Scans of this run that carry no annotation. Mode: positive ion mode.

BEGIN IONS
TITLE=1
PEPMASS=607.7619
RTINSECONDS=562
81.0297 741
99.0798 511
115.0749 309
117.0913 999
175.1344 348
186.1243 393
215.1474 387
244.1714 427
247.8241 623
255.1579 595
267.1758 421
287.1898 348
305.8706 314
331.2151 427
351.2173 359
371.2427 421
387.2425 415
389.2534 959
438.2861 342
447.2978 690
467.3122 427
495.3304 348
505.3409 326
525.3469 471
554.3691 354
561.3533 326
563.3837 427
604.4041 842
605.4288 517
605.4727 561
END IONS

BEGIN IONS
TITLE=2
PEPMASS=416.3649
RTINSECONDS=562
122.0725 163
123.0779 41
133.0793 36
135.0797 48
144.9340 46
149.0561 46
150.0683 478
151.0268 30
151.0757 868
152.0806 212
161.1318 28
163.1152 71
164.0836 57
173.0987 36
175.1446 26
177.0912 135
178.0897 26
191.1081 348
205.1268 30
206.1279 33
219.2040 41
244.1866 43
263.2215 33
280.2108 26
321.8421 30
353.2907 36
371.0560 44
371.9741 35
372.8103 28
399.3330 31
414.2415 31
414.3085 69
416.3654 999
END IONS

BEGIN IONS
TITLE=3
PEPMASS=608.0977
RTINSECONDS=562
81.0324 530
117.0921 835
157.1087 808
186.1252 999
206.1425 339
215.1597 328
233.1763 459
244.1663 600
247.8281 470
248.1703 453
267.1753 644
267.8466 382
286.8588 339
305.8747 366
325.2190 453
331.2285 535
337.1070 344
351.2294 322
380.2530 497
389.2597 442
409.2707 393
438.3057 377
447.2871 508
448.2920 339
496.3201 355
563.3693 404
602.1000 524
605.3868 475
608.0979 328
END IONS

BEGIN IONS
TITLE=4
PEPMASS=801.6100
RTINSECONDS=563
87.0430 61
117.0919 69
157.1248 86
175.1380 33
200.1206 73
206.0605 56
206.1779 32
227.2010 40
228.1976 49
272.2617 27
273.1866 32
277.2081 26
286.9953 27
291.2122 41
321.9020 29
345.2311 31
353.6536 38
354.2041 27
367.1451 27
393.0699 32
395.3741 28
412.3731 33
445.2582 27
583.9045 28
602.4330 36
653.4849 26
745.4914 27
751.5102 28
763.8476 27
797.5286 27
797.6309 46
797.8760 26
798.6624 56
799.5665 125
800.0537 35
801.6024 999
END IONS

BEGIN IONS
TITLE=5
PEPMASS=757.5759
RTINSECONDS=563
99.0802 452
115.0752 205
117.0905 444
137.1079 157
157.1018 157
157.1244 274
175.1338 312
186.1237 235
215.1447 153
233.1752 165
247.8293 232
248.1628 157
267.1792 505
302.2070 206
305.8707 282
380.2465 326
389.2525 354
409.2699 227
438.2911 312
438.7964 210
447.2933 358
467.3129 417
496.3297 473
505.3286 231
525.3511 429
525.8619 190
554.3762 201
554.8741 190
583.8955 176
612.4156 211
612.9159 145
621.4262 164
641.4393 143
679.4618 182
737.5020 410
757.5767 999
END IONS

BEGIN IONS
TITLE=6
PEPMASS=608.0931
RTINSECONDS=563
81.0320 760
83.0882 527
87.0449 460
99.0815 558
117.0926 466
133.0675 466
157.1244 447
175.1315 343
235.1628 392
247.8291 411
267.1760 545
273.1886 331
286.8670 368
305.8736 490
325.2206 472
331.2266 386
380.2407 607
438.2926 600
447.2933 319
472.3737 545
505.3322 999
507.4316 343
563.3765 600
604.3926 380
605.4307 975
605.4942 405
606.4788 325
END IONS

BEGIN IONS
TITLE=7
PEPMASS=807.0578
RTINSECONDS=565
87.0434 96
99.0789 61
115.0712 57
117.0902 57
127.0764 38
135.0784 37
157.1243 99
188.9096 56
203.1238 38
215.1749 55
217.1856 43
221.1209 50
226.1526 36
229.1414 36
241.2180 56
249.1201 45
261.1758 45
273.2053 48
283.1874 36
291.2358 43
337.1004 54
343.2215 41
439.3621 42
497.3437 55
541.8735 47
563.3826 40
802.6061 79
803.5370 50
803.6100 166
804.0063 50
804.0835 282
804.2151 38
804.5917 298
805.0726 190
805.5369 190
807.0539 999
END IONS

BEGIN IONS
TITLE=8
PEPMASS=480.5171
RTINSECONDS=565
85.0652 31
95.0827 47
125.0559 87
143.1122 61
160.9830 40
184.1441 43
189.1181 40
190.0101 32
204.1328 40
226.2366 76
231.0571 43
232.0692 45
243.2405 29
256.2649 121
282.8417 32
289.9952 36
326.3394 31
366.1725 45
367.2416 32
379.3907 36
424.2045 45
447.3910 34
470.7261 50
477.4792 34
478.3912 43
480.5168 999
END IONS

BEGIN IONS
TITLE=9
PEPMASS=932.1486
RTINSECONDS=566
87.0423 31
99.0810 39
117.0906 28
118.0945 34
157.1215 30
175.1342 41
186.1263 36
221.1539 26
255.1586 28
267.1745 24
281.1886 28
302.2042 23
408.3559 29
429.2795 45
448.2899 24
563.3938 23
589.4392 35
592.4351 22
641.4196 38
773.3495 24
844.5555 28
844.6099 32
853.5820 28
880.2808 28
880.6011 74
881.2875 42
911.4218 26
928.0902 23
928.6537 34
929.1696 173
929.5480 29
929.5934 28
929.6677 187
930.1637 96
930.6431 205
932.1451 999
END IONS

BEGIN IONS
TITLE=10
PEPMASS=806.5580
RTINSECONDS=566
81.0270 39
87.0418 48
96.0868 39
101.0988 48
117.0883 52
121.1040 42
156.8055 41
175.1310 51
193.1342 43
215.1422 39
215.1822 44
233.1744 72
264.1795 63
273.1172 41
273.1812 53
337.1003 63
494.5747 42
547.4830 39
620.4055 52
639.4797 43
729.0167 38
744.9434 38
757.5235 64
800.8508 41
802.5341 99
802.6027 351
803.5522 110
803.6093 189
804.0809 203
804.5842 185
804.6508 56
806.5558 999
END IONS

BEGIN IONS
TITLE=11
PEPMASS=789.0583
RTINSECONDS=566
95.0824 137
99.0782 178
117.0906 154
123.1204 161
130.0791 100
157.1194 369
159.1321 103
175.1288 149
190.9045 171
203.1267 120
230.1213 132
233.1736 159
234.1754 195
277.1786 107
279.1991 105
337.1134 95
356.7471 115
365.1358 98
395.3720 125
445.2327 308
503.3239 166
528.8936 103
687.5004 100
739.5046 100
768.5168 161
769.5320 110
785.2296 100
785.5309 999
785.6178 244
786.0179 613
786.4545 161
786.5234 442
786.5652 371
786.6482 132
787.0389 445
789.0629 447
END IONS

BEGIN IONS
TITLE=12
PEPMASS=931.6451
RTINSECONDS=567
81.0356 32
101.0691 24
117.0894 16
157.1220 19
159.1380 15
172.0717 19
233.1724 20
337.1158 21
389.2496 32
427.3069 19
447.2858 35
503.3218 35
505.3365 43
531.9930 16
545.3560 17
589.4365 19
591.4343 20
621.4206 41
679.4537 32
699.4669 16
734.9871 17
737.5001 26
795.5439 19
853.6111 22
854.5942 16
880.2907 31
880.6005 31
880.6714 18
926.6481 17
927.6269 27
928.1592 22
928.6488 35
928.7684 19
929.1624 117
929.6650 162
931.6435 999
END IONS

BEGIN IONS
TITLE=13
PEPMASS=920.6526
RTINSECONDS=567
87.0414 171
99.0828 337
101.0954 226
115.0765 221
117.0910 999
118.0936 154
157.1231 177
175.1298 651
186.1246 154
215.1500 218
233.1757 378
244.1608 183
255.1647 160
273.1820 288
299.7274 160
302.2116 410
389.2615 351
445.2751 264
453.9461 290
505.3398 273
545.9147 145
563.3796 253
565.9697 197
621.4177 142
677.9813 470
679.4617 218
789.9958 491
795.5394 192
853.5825 183
916.1065 151
916.6152 520
917.1315 282
917.6178 468
917.7061 372
918.9568 212
920.6481 186
END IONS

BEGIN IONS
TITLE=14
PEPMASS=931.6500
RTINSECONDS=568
81.0310 18
101.0793 14
117.0910 43
234.1815 24
244.1670 26
291.2090 13
311.2094 10
331.2288 13
337.0984 12
371.2630 10
389.2532 19
447.2924 22
448.2828 13
505.3420 12
589.4363 20
621.4179 28
679.4625 47
737.4998 28
843.5506 11
845.0670 13
853.5894 13
880.2795 17
880.6280 18
880.9369 19
881.2949 11
891.1582 15
911.6366 13
912.6315 12
927.6294 31
928.1339 11
928.6707 42
929.1700 137
929.2599 12
929.5817 12
929.6750 173
931.6456 999
END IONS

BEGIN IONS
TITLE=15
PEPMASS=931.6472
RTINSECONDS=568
99.0793 17
117.0911 24
135.1054 11
175.1345 31
186.1230 11
233.1747 15
244.1670 18
313.2028 14
371.2458 9
389.2577 9
390.2489 11
447.2839 17
487.3460 9
505.3363 20
506.3389 10
563.3417 14
563.3762 10
583.3677 9
621.4266 20
622.4144 9
679.4598 25
737.5044 9
795.5486 19
880.9404 15
881.2779 10
911.6347 17
913.6347 14
926.0452 10
927.2179 9
927.6648 20
928.1401 12
928.1786 14
928.6473 36
929.1680 204
929.6732 199
931.6462 999
END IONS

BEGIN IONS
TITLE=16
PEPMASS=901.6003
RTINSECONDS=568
81.0316 35
87.0435 118
99.0822 22
117.0922 33
159.1390 13
175.1320 26
203.1287 51
233.1747 15
258.1670 22
345.2191 14
389.2477 12
457.2853 14
505.3422 14
587.5638 11
621.4167 12
621.4536 14
795.5370 13
823.5402 19
847.3121 11
849.5694 21
851.0880 12
878.5938 81
879.1027 74
879.6045 37
881.5832 20
894.3280 11
897.6526 23
898.0434 12
898.1396 20
898.6465 24
898.9346 22
899.1227 205
899.2689 20
899.6250 337
899.9520 13
901.6005 999
END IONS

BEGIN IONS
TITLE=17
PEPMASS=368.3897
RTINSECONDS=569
148.0881 18
152.9939 18
167.1048 18
200.2018 22
205.1972 16
233.0825 18
251.1157 18
267.0450 15
273.2245 18
321.9827 14
322.1143 22
363.3510 13
363.3972 15
365.7960 14
366.0661 30
366.1372 350
366.3739 21
368.3893 999
END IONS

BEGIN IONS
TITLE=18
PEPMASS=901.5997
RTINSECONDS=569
87.0437 82
115.0743 12
117.0905 15
203.1227 22
273.1895 11
560.4305 12
815.5494 14
849.5745 20
878.5943 57
879.1041 42
879.5947 30
880.1051 12
881.5743 12
897.3010 11
897.6430 27
897.9498 16
898.1487 19
898.6799 16
898.9349 32
899.1210 312
899.2622 25
899.6262 355
899.7762 14
901.6001 999
END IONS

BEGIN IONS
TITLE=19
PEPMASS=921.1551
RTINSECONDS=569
81.0314 99
87.0451 311
99.0797 332
115.0733 179
117.0911 999
157.1232 132
175.1341 464
215.1440 298
233.1779 254
234.1814 149
244.1680 303
273.1838 149
302.2118 183
321.9350 111
331.2260 205
386.7937 111
389.2572 116
447.2905 199
505.3371 269
563.3846 267
621.4151 235
622.4218 100
677.4388 95
677.9765 221
679.4619 250
737.5042 247
789.9955 235
795.5403 232
796.5608 98
853.5741 146
916.6129 100
917.1215 354
917.6303 315
918.1208 117
918.6151 108
919.3152 120
END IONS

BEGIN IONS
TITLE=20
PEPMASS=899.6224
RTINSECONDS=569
81.0274 57
87.0437 709
117.0933 77
145.0852 88
175.1312 59
183.0630 50
186.1312 82
203.1290 112
229.1461 95
233.1884 52
258.1649 113
261.1696 79
365.1357 92
389.2436 65
649.4066 60
815.5333 66
841.2415 51
841.9185 71
842.2740 59
855.5869 50
878.5931 391
879.0945 351
879.5733 60
879.6241 77
880.1005 77
896.0903 59
896.6445 235
897.1517 196
897.6416 182
899.6233 999
END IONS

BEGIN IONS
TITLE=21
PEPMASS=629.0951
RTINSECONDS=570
115.0759 31
117.0903 48
175.1339 45
186.1229 44
215.1440 19
233.1750 23
244.1701 26
247.8315 29
248.1646 21
267.1801 40
267.8492 29
302.2066 29
305.8752 16
306.2047 25
317.1746 18
325.2151 25
380.2453 23
389.2483 16
409.2644 48
445.2845 16
447.2934 21
505.3315 18
545.3641 26
621.4157 28
625.4971 27
626.4955 23
627.4393 18
627.4918 17
629.0963 999
END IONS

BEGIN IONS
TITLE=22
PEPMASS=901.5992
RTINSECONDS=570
81.0272 13
87.0436 128
115.0773 22
117.0893 19
203.1284 11
229.1421 22
261.1678 12
287.1801 10
317.1721 11
365.1338 17
417.2348 9
561.3665 11
649.4214 11
712.4818 10
765.5220 9
850.0809 13
878.5861 64
879.0388 10
879.0913 38
879.5950 34
880.1115 26
881.1729 11
897.6487 21
898.1211 11
898.6420 18
898.6813 12
898.7612 10
898.9407 20
899.1228 207
899.2714 25
899.5415 22
899.6207 248
899.9406 12
901.5978 999
END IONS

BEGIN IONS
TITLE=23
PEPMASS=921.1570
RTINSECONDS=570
81.0317 335
87.0429 288
99.0817 421
101.0975 393
115.0732 466
117.0912 977
157.1219 580
159.1404 270
175.1329 891
186.1250 329
215.1488 359
233.1741 767
244.1657 707
273.1882 980
302.2081 967
331.2140 443
331.7318 310
360.2509 550
371.2389 324
389.2558 361
418.2937 258
447.2996 468
476.3360 309
505.3351 653
563.3692 471
564.3798 258
621.4230 674
677.9709 333
679.4610 531
737.5042 540
795.5531 630
796.5461 408
853.5831 597
916.6270 419
917.1255 999
917.6274 533
END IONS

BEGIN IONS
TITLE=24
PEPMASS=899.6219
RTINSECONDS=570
81.0302 50
87.0436 513
89.0488 50
203.1288 135
204.1326 56
215.1660 46
229.1487 54
244.1556 47
287.1853 54
299.1524 49
417.2422 76
533.3297 53
735.4554 53
736.5311 45
765.5069 72
841.9045 102
878.5964 339
879.1009 278
879.5979 179
880.1022 130
889.9658 45
895.5167 54
895.5991 87
895.6568 45
896.6562 190
897.1385 112
897.2881 67
897.5648 68
897.6445 168
897.7192 56
897.9597 68
899.6191 999
END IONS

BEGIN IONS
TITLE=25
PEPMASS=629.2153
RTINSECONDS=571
81.0464 37
101.1156 15
117.1134 69
157.1334 23
157.1486 18
175.1651 19
186.1589 32
215.1877 41
247.8812 37
267.2292 63
273.2348 26
305.9247 15
306.2618 17
313.2603 17
325.2813 32
409.3406 22
409.8448 15
438.3728 40
447.3864 19
467.4007 26
496.4281 15
505.4302 26
563.4806 18
621.5309 22
625.6174 26
626.6221 23
627.2299 21
627.5722 35
627.6219 20
629.2156 999
END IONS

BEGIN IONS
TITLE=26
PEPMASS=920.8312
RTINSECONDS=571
81.0469 166
87.0615 198
99.0982 381
101.1147 143
115.0964 173
117.1130 999
157.1508 152
175.1661 603
186.1627 273
215.1882 344
233.2190 379
244.2121 453
273.2410 597
291.2727 184
302.2650 153
302.7656 151
313.2532 174
321.9903 151
331.2901 226
360.3164 198
389.3305 184
447.3786 349
505.4380 225
563.4858 326
621.5349 460
678.1076 188
679.5883 387
680.5938 162
737.6415 476
738.6464 202
790.1341 188
795.7012 432
853.7473 329
916.8022 638
917.2966 522
917.8005 353
END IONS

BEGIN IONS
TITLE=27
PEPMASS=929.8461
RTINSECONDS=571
87.0636 85
99.0992 102
117.1129 179
159.1702 65
175.1675 163
233.2183 115
273.2376 70
291.2708 68
311.2785 60
331.2853 56
371.3074 62
389.3257 138
447.3784 107
503.4161 73
505.4252 170
563.4857 229
564.4805 66
621.5366 166
622.5358 70
679.5903 225
680.5737 71
735.6252 60
737.6432 239
738.6492 76
795.6948 209
796.6987 136
853.7477 197
854.7562 100
911.8110 111
926.8699 124
927.3655 134
927.8168 120
927.8812 95
928.3386 113
929.8450 999
END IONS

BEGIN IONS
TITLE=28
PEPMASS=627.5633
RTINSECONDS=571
81.0469 745
117.1113 307
175.1656 313
186.1604 889
215.1819 385
244.2139 274
247.8795 376
267.2324 486
273.2357 236
286.9105 367
305.9259 450
306.2693 310
317.2319 558
325.2794 253
389.3231 370
389.3474 292
409.3428 230
438.3672 283
447.3813 611
448.3846 310
467.3998 289
496.4271 367
503.4186 280
505.4317 355
563.4886 394
621.5433 400
622.2314 230
622.5559 230
625.6149 999
END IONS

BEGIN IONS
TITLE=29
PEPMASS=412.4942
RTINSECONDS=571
76.0520 27
83.1000 46
85.1201 60
97.1205 52
100.0948 46
107.1078 35
111.0982 29
121.1276 29
125.1197 32
128.1295 73
140.1389 29
149.1610 26
151.0921 32
153.1939 24
160.1585 49
172.1558 27
174.2146 24
185.2210 33
196.7773 46
227.1775 30
233.1963 24
236.0661 33
246.2412 27
247.9327 30
251.2092 30
261.2357 33
284.3428 36
287.1856 35
318.3097 37
341.3540 33
349.2655 35
369.4256 36
394.4827 94
410.4296 32
410.8127 30
412.4960 999
END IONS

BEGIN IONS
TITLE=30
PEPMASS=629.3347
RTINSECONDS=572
81.0614 34
99.1177 27
117.1367 46
157.1801 16
175.2000 20
186.1951 47
233.2626 16
244.2619 18
247.9239 39
248.2644 15
267.2776 39
273.2885 31
273.7953 18
286.9666 20
302.3299 15
305.9857 21
317.2920 49
325.3430 15
344.6990 23
351.3559 22
380.3922 22
389.3947 25
409.4169 19
409.9272 16
438.4526 29
447.4615 40
467.4818 15
505.5236 16
563.5900 15
621.6639 28
625.7365 25
626.7377 18
627.3452 30
627.6998 40
629.3359 999
END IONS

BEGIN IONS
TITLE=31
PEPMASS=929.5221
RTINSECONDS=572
81.0602 65
87.0774 98
99.1184 87
115.1189 59
117.1355 114
175.1990 117
233.2564 74
291.3363 53
389.3997 77
429.4442 49
445.4450 51
447.4677 73
448.4659 52
505.5255 209
563.5915 157
564.6016 53
619.6406 45
621.6529 243
622.6575 61
679.7200 195
680.7268 66
735.7734 42
737.7841 257
738.7850 92
795.8455 220
796.8525 67
843.8906 40
844.8959 44
853.9089 169
911.9712 103
912.9885 45
926.0106 48
927.0423 82
927.5471 111
929.5201 999
END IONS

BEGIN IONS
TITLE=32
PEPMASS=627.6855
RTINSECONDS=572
81.0622 487
87.0776 310
99.1182 399
115.1196 472
117.1368 791
157.1620 416
175.1999 484
186.1981 339
215.2286 302
233.2635 316
244.2608 273
247.9223 441
267.2763 658
296.3339 299
305.9879 310
311.3286 310
317.2924 999
331.3371 285
380.8929 418
389.3966 259
409.4362 290
447.4652 521
503.5139 333
505.5227 538
563.5893 379
564.5961 307
603.6440 322
621.6578 939
625.6885 293
625.7410 934
627.6903 364
END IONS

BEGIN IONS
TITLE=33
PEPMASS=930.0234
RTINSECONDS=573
81.0606 68
87.0753 49
99.1170 46
101.1355 41
117.1367 153
175.2014 124
186.1980 39
233.2645 76
244.2576 46
313.3219 47
331.3342 48
389.4039 103
447.4618 159
505.5279 112
506.5308 45
561.5728 46
563.5885 127
621.6554 164
622.6525 69
679.7188 185
680.7203 45
737.7797 120
738.7885 51
795.8441 141
796.8464 49
853.9116 96
854.9067 49
881.2787 47
912.9756 43
921.5006 38
927.0504 92
927.5370 95
927.9995 59
928.0477 76
928.5150 65
930.0243 999
END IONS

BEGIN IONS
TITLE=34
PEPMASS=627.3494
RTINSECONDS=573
81.0601 234
117.1360 474
157.1824 217
186.1957 277
190.9770 244
215.2278 492
233.2629 336
247.9267 519
267.2788 771
273.2827 359
286.9679 242
305.9895 283
317.2944 999
318.2985 371
325.3426 363
331.3410 230
345.0381 228
380.3895 334
389.3938 380
409.4205 458
429.4439 244
438.4559 427
445.4439 234
447.4631 330
467.4937 230
496.5190 215
505.5249 468
525.5546 259
563.5917 517
621.6595 595
622.6583 314
625.7433 718
END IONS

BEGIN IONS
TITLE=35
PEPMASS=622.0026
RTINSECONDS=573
81.0607 228
99.1176 811
115.1190 302
117.1354 879
157.1649 218
175.1979 551
176.2013 214
186.1974 616
215.2306 406
228.9045 198
233.2615 328
244.2598 202
247.9225 935
267.2793 578
273.2920 999
286.9693 192
302.3258 198
305.9905 238
322.3289 190
351.3564 226
371.3846 220
380.3913 342
389.3985 729
409.4185 623
409.9303 232
438.4566 493
447.4672 689
467.4929 262
496.5158 244
505.5265 741
563.5864 458
573.5859 192
611.6455 202
618.9775 252
619.3032 214
619.6035 849
END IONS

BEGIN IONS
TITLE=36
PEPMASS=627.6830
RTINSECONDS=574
81.0621 301
99.1198 215
117.1359 414
118.1400 163
157.1779 156
175.1987 322
186.1938 341
215.2290 296
233.2643 242
244.2602 204
247.9235 668
267.2798 455
305.9876 201
317.2938 999
331.3506 163
389.4031 400
447.4663 378
448.4675 282
467.4868 223
467.9787 166
496.5240 327
497.0185 185
505.5320 436
514.4652 163
563.5892 173
621.6772 253
625.7352 750
END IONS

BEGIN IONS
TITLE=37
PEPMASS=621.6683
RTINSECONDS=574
81.0624 271
87.0780 175
99.1183 273
117.1349 428
157.1632 181
175.1992 400
186.1942 372
215.2286 404
228.9069 194
233.2630 404
244.2619 313
247.9236 999
248.2580 221
267.2798 538
273.2918 590
273.8012 252
302.3199 184
371.3856 236
380.3963 299
380.8902 205
389.3984 400
409.4213 361
437.4444 223
438.4585 433
438.9507 190
447.4645 888
467.4972 597
467.9850 206
496.5173 286
505.5305 363
554.5870 190
563.5883 360
618.9841 389
619.3160 238
619.6020 728
619.6754 219
END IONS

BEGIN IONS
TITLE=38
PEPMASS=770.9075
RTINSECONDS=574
81.0646 144
87.0771 456
99.1181 101
117.1379 286
135.1659 95
137.1550 113
157.1852 99
163.2095 95
166.1909 119
175.1952 130
215.2384 208
229.2323 117
233.2573 134
273.7911 95
287.2999 97
291.3254 125
483.4503 107
485.4674 103
524.5389 103
560.7493 117
572.7650 224
573.7576 185
574.7772 214
590.7748 999
591.7823 425
608.7940 142
621.6647 95
679.7133 95
720.7517 95
752.8263 140
752.8909 845
753.8965 362
754.8847 216
767.8360 280
767.8857 315
768.8501 150
END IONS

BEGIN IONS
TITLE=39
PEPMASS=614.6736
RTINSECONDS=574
87.0773 605
99.1186 311
101.1337 294
108.1278 886
115.1180 272
117.1341 999
137.1568 520
157.1810 168
166.1897 677
175.1985 523
176.8642 173
186.1963 363
195.2264 449
195.8774 176
215.2304 369
224.2565 341
229.2263 179
233.2639 526
235.2499 135
244.2618 184
273.2906 127
311.3329 124
329.3366 242
331.3530 129
365.2703 160
371.3888 143
389.4003 245
447.4609 215
447.5160 127
563.5913 198
611.5168 129
611.6193 328
611.7037 132
612.1257 418
612.6229 149
END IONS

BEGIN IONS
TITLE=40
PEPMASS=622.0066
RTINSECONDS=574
81.0630 519
99.1174 319
117.1353 999
157.1782 325
175.1985 363
186.1946 261
215.2284 285
228.9032 259
233.2653 353
244.2578 340
247.9273 332
248.2619 244
267.2795 555
273.2875 327
273.7948 289
302.3228 302
305.9828 219
342.3506 206
351.3572 215
371.3775 321
380.3888 417
387.3810 247
389.4023 833
409.4175 272
409.9239 257
438.4557 582
447.4635 778
467.4825 446
505.5280 344
525.5485 251
526.0627 206
563.5928 429
603.6351 291
619.3069 272
619.5983 922
619.6561 453
END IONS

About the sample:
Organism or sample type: Homo sapiens
Instrument: maXis
Study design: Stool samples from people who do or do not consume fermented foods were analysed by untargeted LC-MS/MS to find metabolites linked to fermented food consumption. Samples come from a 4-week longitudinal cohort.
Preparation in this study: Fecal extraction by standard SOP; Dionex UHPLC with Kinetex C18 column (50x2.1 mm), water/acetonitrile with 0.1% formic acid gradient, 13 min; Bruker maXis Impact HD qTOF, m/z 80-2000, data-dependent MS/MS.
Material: feces
Study: Danone fermentation study
Keywords: fecal, fermentation, fermented foods
Repository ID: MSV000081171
